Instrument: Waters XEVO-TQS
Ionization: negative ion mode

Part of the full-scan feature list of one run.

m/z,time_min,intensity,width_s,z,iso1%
164.978,3.49,1.8e7,13,-,-
254.862,3.49,1.8e7,40,-,-
164.850,3.49,1.8e7,18,-,-
165.042,3.49,1.7e7,16,-,-
255.438,3.49,1.7e7,32,-,-
165.170,3.49,1.7e7,13,-,-
165.106,3.49,1.6e7,18,-,-
282.710,3.49,1.4e7,97,-,-
164.722,3.49,1.4e7,21,-,-
165.234,3.49,1.3e7,18,-,-
164.593,3.49,1.3e7,18,-,-
164.658,3.49,1.2e7,18,-,-
164.529,3.49,1.1e7,16,-,-
121.058,3.49,1.0e7,18,-,-
165.298,3.49,7.9e6,24,-,-
164.465,3.49,7.7e6,16,-,-
255.374,3.53,1.8e7,97,-,-
117.153,3.53,1.1e7,121,-,-
255.502,3.58,1.2e7,97,-,-
450.109,3.58,7.8e6,82,-,-
282.646,3.62,1.0e7,97,-,-
125.732,3.84,8.9e6,55,-,-
126.052,3.88,8.2e6,47,-,-
124.003,3.93,9.6e6,55,-,-
141.353,3.93,8.3e6,34,-,-
114.400,3.97,1.0e7,98,-,-
123.619,3.97,9.5e6,58,-,-
116.576,3.97,9.3e6,126,-,-
124.131,3.97,9.1e6,53,-,-
123.555,3.97,8.5e6,61,-,-
157.039,4.06,4.5e7,11,-,-
156.975,4.06,4.3e7,13,-,-
156.719,4.06,4.2e7,16,-,-
157.103,4.06,4.1e7,11,-,-
156.847,4.06,4.0e7,11,-,-
156.527,4.06,3.4e7,13,-,-
157.167,4.06,3.3e7,21,-,-
156.591,4.06,3.2e7,11,-,-
58.634,4.06,2.1e7,298,-,-
450.622,4.06,1.5e7,16,-,-
450.814,4.06,1.1e7,18,-,-
450.750,4.06,1.1e7,18,-,-
450.558,4.06,1.0e7,16,-,-
450.366,4.06,1.0e7,11,-,-
450.878,4.06,9.9e6,18,-,-
450.494,4.06,9.0e6,18,-,-
450.686,4.06,8.9e6,11,-,-
451.134,4.06,8.8e6,21,-,-
451.070,4.06,8.8e6,16,-,-
217.091,4.10,2.3e7,50,-,-
217.219,4.10,1.9e7,42,-,-
217.155,4.15,2.1e7,42,-,-
125.988,4.15,9.8e6,45,-,-
217.027,4.19,2.5e7,42,-,-
216.771,4.19,2.2e7,50,-,-
216.707,4.19,2.2e7,50,-,-
114.656,4.19,1.9e7,134,-,-
216.642,4.19,1.8e7,53,-,-
216.450,4.19,1.3e7,45,-,-
204.030,4.19,1.3e7,47,-,-
203.838,4.19,1.2e7,50,-,-
124.067,4.19,1.2e7,55,-,-
217.283,4.19,1.2e7,47,-,-
123.939,4.19,1.1e7,55,-,-
205.567,4.19,1.1e7,47,-,-
203.454,4.19,1.0e7,32,-,-
205.951,4.19,1.0e7,58,-,-
205.631,4.19,9.7e6,50,-,-
204.095,4.19,9.6e6,50,-,-
204.159,4.19,9.0e6,45,-,-
214.658,4.19,8.9e6,50,-,-
216.386,4.19,8.8e6,40,-,-
212.673,4.19,8.4e6,53,-,-
125.796,4.19,8.2e6,50,-,-
212.993,4.19,8.0e6,26,-,-
216.899,4.24,2.4e7,45,-,-
216.963,4.24,2.4e7,40,-,-
115.168,4.24,2.0e7,132,-,-
216.578,4.24,1.7e7,42,-,-
216.514,4.24,1.5e7,42,-,-
203.902,4.24,1.3e7,50,-,-
116.833,4.24,1.2e7,126,-,-
203.966,4.24,1.2e7,53,-,-
214.914,4.24,1.1e7,26,-,-
203.646,4.24,9.8e6,50,-,-
123.491,4.24,8.3e6,47,-,-
215.042,4.24,8.0e6,26,-,-
205.439,4.24,7.7e6,47,-,-
203.774,4.28,1.3e7,47,-,-
206.015,4.28,1.2e7,50,-,-
214.850,4.28,1.2e7,26,-,-
214.786,4.28,1.1e7,26,-,-
205.759,4.28,1.1e7,45,-,-
205.695,4.28,1.1e7,53,-,-
206.079,4.28,1.1e7,26,-,-
205.887,4.28,1.1e7,55,-,-
205.823,4.28,1.1e7,50,-,-
205.503,4.28,8.3e6,58,-,-
125.924,4.28,8.0e6,53,-,-
203.390,4.28,7.8e6,32,-,-
114.912,4.32,2.3e7,134,-,-
216.835,4.32,2.2e7,42,-,-
203.710,4.32,1.2e7,50,-,-
214.530,4.32,1.0e7,26,-,-
214.722,4.32,9.5e6,26,-,-
203.518,4.32,9.5e6,50,-,-
217.347,4.32,7.7e6,42,-,-
212.737,4.37,8.5e6,26,-,-
212.609,4.37,7.9e6,53,-,-
114.464,4.41,1.2e7,124,-,-
203.582,4.41,1.1e7,50,-,-
116.640,4.41,1.1e7,126,-,-
116.704,4.41,1.1e7,29,-,-
212.865,4.41,8.8e6,26,-,-
214.466,4.41,8.6e6,26,-,-
115.104,4.46,2.2e7,134,-,-
214.978,4.46,1.2e7,26,-,-
212.801,4.46,1.2e7,34,-,-
214.594,4.46,9.8e6,26,-,-
212.545,4.46,9.7e6,26,-,-
212.929,4.46,8.0e6,53,-,-
140.393,4.59,4.3e7,16,-,-
58.570,4.59,1.7e7,250,-,-
142.122,4.59,1.4e7,8,-,-
142.250,4.59,9.3e6,13,-,-
387.248,4.63,1.3e8,11,-,-
387.184,4.63,1.3e8,11,-,-
387.120,4.63,1.3e8,11,-,-
140.649,4.63,1.3e8,13,-,-
140.713,4.63,1.3e8,13,-,-
386.672,4.63,1.3e8,11,-,-
386.736,4.63,1.3e8,11,-,-
386.800,4.63,1.3e8,11,-,-
386.864,4.63,1.3e8,11,-,-
632.732,4.63,1.3e8,16,-,-
386.928,4.63,1.3e8,11,-,-
386.992,4.63,1.3e8,11,-,-
141.225,4.63,1.3e8,13,-,-
141.161,4.63,1.3e8,13,-,-
141.097,4.63,1.3e8,13,-,-
141.033,4.63,1.3e8,13,-,-
140.969,4.63,1.3e8,13,-,-
140.905,4.63,1.3e8,13,-,-
140.841,4.63,1.3e8,13,-,-
140.777,4.63,1.3e8,13,-,-
386.608,4.63,1.3e8,11,-,-
468.993,4.63,1.3e8,11,-,-
387.056,4.63,1.3e8,11,-,-
305.052,4.63,1.3e8,11,-,-
304.988,4.63,1.3e8,11,-,-
304.604,4.63,1.3e8,11,-,-
304.668,4.63,1.3e8,11,-,-
304.732,4.63,1.3e8,11,-,-
304.796,4.63,1.3e8,11,-,-
304.924,4.63,1.3e8,11,-,-
304.860,4.63,1.3e8,11,-,-
305.180,4.63,1.3e8,11,-,-
305.116,4.63,1.3e8,11,-,-
386.416,4.63,1.3e8,11,-,-
386.480,4.63,1.3e8,11,-,-
386.544,4.63,1.3e8,11,-,-
140.585,4.63,1.3e8,11,-,-
387.312,4.63,1.3e8,11,-,-
304.540,4.63,1.3e8,11,-,-
386.352,4.63,1.3e8,11,-,-
305.244,4.63,1.3e8,11,-,-
141.289,4.63,1.3e8,11,-,-
304.476,4.63,1.3e8,11,-,-
140.521,4.63,1.2e8,11,-,-
305.308,4.63,1.1e8,11,-,-
304.412,4.63,9.2e7,11,-,-
141.353,4.63,9.0e7,13,-,-
140.457,4.63,8.5e7,13,-,-
387.440,4.63,8.2e7,11,-,-
386.288,4.63,6.2e7,11,-,-
305.372,4.63,5.9e7,11,-,-
387.568,4.63,4.8e7,11,-,-
223.108,4.63,4.5e7,11,-,-
223.044,4.63,4.4e7,11,-,-
222.980,4.63,4.1e7,11,-,-
304.348,4.63,4.0e7,13,-,-
305.436,4.63,4.0e7,13,-,-
223.237,4.63,3.9e7,11,-,-
222.916,4.63,3.9e7,11,-,-
222.788,4.63,3.9e7,11,-,-
222.852,4.63,3.7e7,11,-,-
223.172,4.63,3.7e7,11,-,-
141.417,4.63,3.4e7,11,-,-
222.724,4.63,3.4e7,11,-,-
222.660,4.63,3.3e7,11,-,-
222.596,4.63,3.3e7,11,-,-
222.532,4.63,2.8e7,11,-,-
223.301,4.63,2.7e7,11,-,-
305.500,4.63,2.4e7,11,-,-
305.884,4.63,2.1e7,13,-,-
222.468,4.63,2.0e7,11,-,-
306.076,4.63,1.9e7,13,-,-
305.948,4.63,1.9e7,11,-,-
305.564,4.63,1.8e7,16,-,-
306.012,4.63,1.8e7,11,-,-
